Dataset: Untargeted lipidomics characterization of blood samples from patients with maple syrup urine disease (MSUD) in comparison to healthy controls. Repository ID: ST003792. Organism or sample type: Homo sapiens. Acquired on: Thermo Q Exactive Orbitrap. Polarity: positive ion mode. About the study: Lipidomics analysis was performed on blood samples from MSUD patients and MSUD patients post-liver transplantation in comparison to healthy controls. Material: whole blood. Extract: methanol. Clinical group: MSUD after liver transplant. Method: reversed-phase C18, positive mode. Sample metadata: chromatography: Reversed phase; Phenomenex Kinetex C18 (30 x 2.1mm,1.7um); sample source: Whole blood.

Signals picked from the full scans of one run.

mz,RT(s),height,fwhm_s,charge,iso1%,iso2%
425.3409,93,1.3e5,4,-,-,-
690.4321,93,9.6e4,5,-,-,-
566.3450,93,8.0e4,5,-,-,-
916.5170,93,8.0e4,21,-,-,-
650.3653,93,7.9e4,5,-,-,-
564.3294,93,5.3e4,5,-,-,-
465.3328,93,4.2e4,7,-,-,-
503.3337,93,4.0e4,32,-,-,-
228.2322,93,3.3e4,83,-,-,-
458.4200,93,3.2e4,22,-,-,-
476.3578,93,3.2e4,13,-,-,-
591.3859,93,3.0e4,18,-,-,-
554.1754,93,2.0e4,10,-,-,-
526.4308,94,3.0e5,30,1,32,-
388.2877,94,2.4e5,8,-,-,-
504.3417,94,1.9e5,5,-,-,-
578.3450,94,1.6e5,7,-,-,-
680.4486,94,1.1e5,9,-,-,-
666.3969,94,1.1e5,4,-,-,-
1165.6640,94,4.2e4,5,-,-,-
664.4175,94,4.2e4,20,-,-,-
370.2775,94,3.1e4,5,-,-,-
670.3801,94,3.0e4,7,-,-,-
156.0421,94,2.8e4,18,-,-,-
351.0991,94,2.0e4,8,-,-,-
548.3707,96,2.6e5,5,-,-,-
706.4644,96,1.1e5,7,1,39,-
692.4486,96,8.9e4,11,1,46,-
397.3099,96,8.4e4,12,-,-,-
522.3202,96,5.7e4,8,-,-,-
646.4074,96,3.4e4,5,-,-,-
230.1750,96,2.1e4,9,-,-,-
482.4047,97,3.4e5,30,1,30,-
580.3606,97,3.2e5,7,1,29,-
704.4473,97,2.3e5,5,-,-,-
427.2985,97,8.4e4,5,-,-,-
303.2315,97,7.9e4,7,-,-,-
678.3972,97,6.7e4,7,-,-,-
336.3258,97,6.3e4,7,-,-,-
412.3896,97,4.5e4,7,-,-,-
919.5354,97,4.1e4,23,-,-,-
495.4040,97,4.0e4,7,-,-,-
592.3611,97,3.1e4,5,-,-,-
297.0821,97,2.8e4,13,-,-,-
662.4022,97,2.8e4,12,-,-,-
302.1962,97,2.8e4,53,-,-,-
240.2321,97,2.7e4,33,-,-,-
351.3297,97,2.5e4,12,-,-,-
214.1439,97,2.3e4,68,-,-,-
188.1280,97,2.2e4,5,-,-,-
1123.6600,98,3.0e5,5,1,67,-
680.4128,98,2.8e5,5,-,-,-
468.3084,98,2.8e5,5,1,24,-
536.3345,98,2.2e5,5,-,-,-
562.8342,98,2.1e5,5,-,-,-
506.3241,98,1.1e5,5,-,-,-
690.3971,98,9.7e4,4,-,-,-
360.3622,98,8.6e4,8,-,-,-
333.2996,98,7.3e4,40,-,-,-
583.3396,98,6.5e4,8,-,-,-
648.4227,98,5.8e4,7,-,-,-
599.4990,98,5.4e4,8,-,-,-
660.4230,98,5.1e4,7,-,-,-
399.3081,98,5.1e4,30,-,-,-
459.3077,98,4.9e4,40,-,-,-
311.1038,98,4.7e4,41,-,-,-
791.5256,98,4.6e4,12,-,-,-
478.3881,98,4.6e4,7,-,-,-
402.3212,98,4.2e4,34,-,-,-
450.2767,98,4.0e4,22,-,-,-
463.1301,98,3.8e4,12,-,-,-
917.5200,98,3.8e4,13,-,-,-
541.3289,98,3.3e4,17,-,-,-
447.3466,98,2.8e4,42,-,-,-
421.3520,98,2.4e4,21,-,-,-
143.0553,98,2.2e4,13,-,-,-
377.3259,100,9.1e4,25,-,-,-
563.4281,100,7.2e4,8,-,-,-
352.3207,100,5.9e4,12,-,-,-
523.4356,100,4.4e4,25,-,-,-
202.1802,100,4.1e4,86,-,-,-
416.3732,100,3.4e4,16,-,-,-
394.3525,101,2.4e5,35,1,24,-
311.2575,101,2.2e5,5,-,-,-
417.3360,101,1.8e5,7,-,-,-
606.3763,101,1.4e5,7,1,39,-
684.3955,101,1.2e5,8,1,52,-
350.3262,101,1.1e5,54,-,-,-
628.4979,101,9.9e4,8,-,-,-
1121.6034,101,9.9e4,7,-,-,-
251.0465,101,9.9e4,32,-,-,-
558.4727,101,7.7e4,7,-,-,-
694.4275,101,6.7e4,5,-,-,-
672.5249,101,6.4e4,8,-,-,-
415.2817,101,4.4e4,29,-,-,-
146.0812,101,3.6e4,96,-,-,-
550.3502,101,3.5e4,5,-,-,-
328.3209,101,2.8e4,47,-,-,-
820.5316,101,2.7e4,8,-,-,-
259.1514,101,2.6e4,13,-,-,-
277.1279,101,2.6e4,10,-,-,-
363.1713,101,2.2e4,13,-,-,-
197.1172,101,2.2e4,11,-,-,-
166.1590,101,2.1e4,5,-,-,-
548.3003,102,2.7e5,5,-,-,-
902.5373,102,2.5e5,18,1,55,-
531.2736,102,2.4e5,5,-,-,-
618.3779,102,2.3e5,5,-,-,-
900.5223,102,2.2e5,20,1,56,-
413.3411,102,1.9e5,5,-,-,-
662.4384,102,1.6e5,5,-,-,-
584.4722,102,1.3e5,8,-,-,-
894.5308,102,1.0e5,14,1,43,-
604.3617,102,8.7e4,5,-,-,-
890.4999,102,7.8e4,14,1,42,-
632.3917,102,7.1e4,8,-,-,-
733.5480,102,4.1e4,6,-,-,-
371.1010,102,3.3e4,26,-,-,-
461.3584,102,3.0e4,8,-,-,-
373.3222,102,2.6e4,8,-,-,-
256.1755,102,2.5e4,14,-,-,-
664.4536,103,1.6e5,6,-,-,-
496.3759,103,8.1e4,6,-,-,-
369.3514,103,4.6e4,5,-,-,-
564.3658,105,2.7e5,8,1,30,-
676.4157,105,1.8e5,4,-,-,-
399.3253,105,1.4e5,8,-,-,-
140.0681,105,1.2e5,5,-,-,-
672.4205,105,1.2e5,9,-,-,-
540.4464,105,1.2e5,12,1,44,-
420.3315,105,1.1e5,18,-,-,-
689.5223,105,9.8e4,5,-,-,-
634.4441,105,5.2e4,5,-,-,-
844.4969,105,4.5e4,25,-,-,-
730.4646,105,3.6e4,8,-,-,-
239.1640,105,2.7e4,8,-,-,-
678.4695,106,3.2e5,4,-,-,-
892.5167,106,3.2e5,12,1,52,-
698.5193,106,1.5e5,9,1,41,-
676.4539,106,1.4e5,10,1,34,-
1105.6106,106,9.0e4,6,-,-,-
700.4524,106,8.9e4,14,-,-,-
918.5321,106,7.5e4,27,-,-,-
355.2819,106,6.3e4,43,-,-,-
443.3504,106,5.0e4,13,-,-,-
908.5093,106,4.5e4,12,-,-,-
171.1380,106,3.7e4,30,-,-,-
199.0013,106,3.4e4,93,-,-,-
306.3000,106,3.2e4,21,-,-,-
425.2873,106,3.2e4,10,-,-,-
181.1698,106,3.1e4,14,-,-,-
504.3894,106,2.8e4,5,-,-,-
872.4909,106,2.7e4,6,-,-,-
445.2327,106,2.7e4,21,-,-,-
139.0753,106,2.6e4,22,-,-,-
496.4203,107,1.5e5,10,1,35,-
590.3807,107,1.3e5,6,1,33,-
920.5478,107,8.6e4,12,1,44,-
739.5451,107,7.6e4,8,1,49,-
215.1252,107,6.4e4,94,-,-,-
762.4908,107,6.1e4,14,1,41,-
473.2645,107,5.7e4,62,-,-,-
251.2003,107,5.5e4,13,-,-,-
289.2734,107,4.5e4,26,-,-,-
636.4604,107,4.4e4,6,-,-,-
371.2554,107,3.8e4,29,-,-,-
856.4960,107,3.7e4,18,-,-,-
369.2994,107,3.6e4,17,-,-,-
255.2316,107,3.3e4,40,-,-,-
213.1598,107,2.7e4,77,-,-,-
196.1331,107,2.2e4,20,-,-,-
592.3968,109,2.0e5,6,-,-,-
452.3941,109,1.4e5,10,1,22,-
968.5700,109,1.2e5,6,1,50,-
312.3621,109,7.8e4,8,-,-,-
864.6036,109,6.0e4,13,-,-,-
634.4074,109,5.7e4,19,1,58,-
818.4810,109,4.5e4,10,-,-,-
384.3342,109,4.2e4,17,-,-,-
868.5319,110,2.3e5,10,-,-,-
898.5051,110,1.1e5,8,1,45,-
408.3681,110,9.7e4,14,-,-,-
718.4635,110,8.9e4,4,-,-,-
653.5456,110,7.2e4,16,-,-,-
646.4072,110,4.8e4,16,-,-,-
693.4529,110,4.7e4,6,-,-,-
688.4967,110,4.4e4,5,-,-,-
518.4054,110,3.7e4,5,-,-,-
173.0783,110,3.3e4,67,-,-,-
353.3412,110,3.2e4,5,-,-,-
871.4321,110,3.1e4,12,-,-,-
391.3411,110,2.9e4,8,-,-,-
237.1849,110,2.8e4,67,-,-,-
508.3396,111,2.4e5,8,1,25,-
802.4853,111,1.5e5,17,-,-,-
820.4957,111,1.3e5,10,1,43,-
822.5483,111,1.2e5,5,-,-,-
617.4745,111,8.7e4,10,-,-,-
595.4928,111,8.1e4,8,1,50,-
720.4798,111,7.0e4,16,-,-,-
